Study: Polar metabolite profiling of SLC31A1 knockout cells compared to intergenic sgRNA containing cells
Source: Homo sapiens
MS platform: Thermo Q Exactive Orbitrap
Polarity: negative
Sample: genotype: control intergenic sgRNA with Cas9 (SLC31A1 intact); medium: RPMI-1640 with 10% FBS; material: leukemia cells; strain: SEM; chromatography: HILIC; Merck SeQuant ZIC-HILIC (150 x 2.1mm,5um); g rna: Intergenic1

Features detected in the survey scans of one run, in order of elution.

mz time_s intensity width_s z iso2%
271.046 345 2.5e5 11 - -
378.970 346 1.8e6 68 - -
395.015 346 9.0e5 36 - -
76.970 346 8.0e5 26 - -
138.988 346 7.4e5 15 - -
237.125 346 6.0e5 13 - -
112.040 346 5.2e5 16 - -
84.332 346 5.0e5 13 - -
198.986 346 4.6e5 23 - -
197.977 346 4.5e5 9 - -
205.974 346 4.1e5 18 - -
379.978 347 2.0e6 71 - -
288.917 347 1.1e6 98 - -
222.982 347 5.9e5 15 - -
274.000 347 4.8e5 18 - -
127.015 347 4.2e5 22 - -
188.984 347 4.1e5 10 - -
124.987 347 3.4e5 11 - -
87.996 348 9.9e5 5 - -
156.996 348 6.0e5 20 - -
427.939 348 5.7e5 18 - -
139.985 348 4.5e5 10 - -
198.041 348 4.5e5 53 - -
214.995 348 3.7e5 6 - -
207.983 348 2.9e5 7 - -
233.977 348 2.8e5 13 - -
566.978 350 1.2e6 20 - -
136.994 350 3.6e5 16 - -
165.019 350 3.4e5 23 - -
199.991 351 5.0e5 37 - -
270.062 352 1.1e6 18 - -
87.997 353 9.6e5 14 - -
451.089 353 4.5e5 15 - -
395.030 353 4.1e5 7 - -
295.885 353 2.6e5 31 - -
303.053 354 1.1e6 14 - -
73.029 354 4.8e5 16 - -
395.187 354 4.5e5 21 - -
164.017 354 3.0e5 8 - -
394.930 356 2.1e6 24 - -
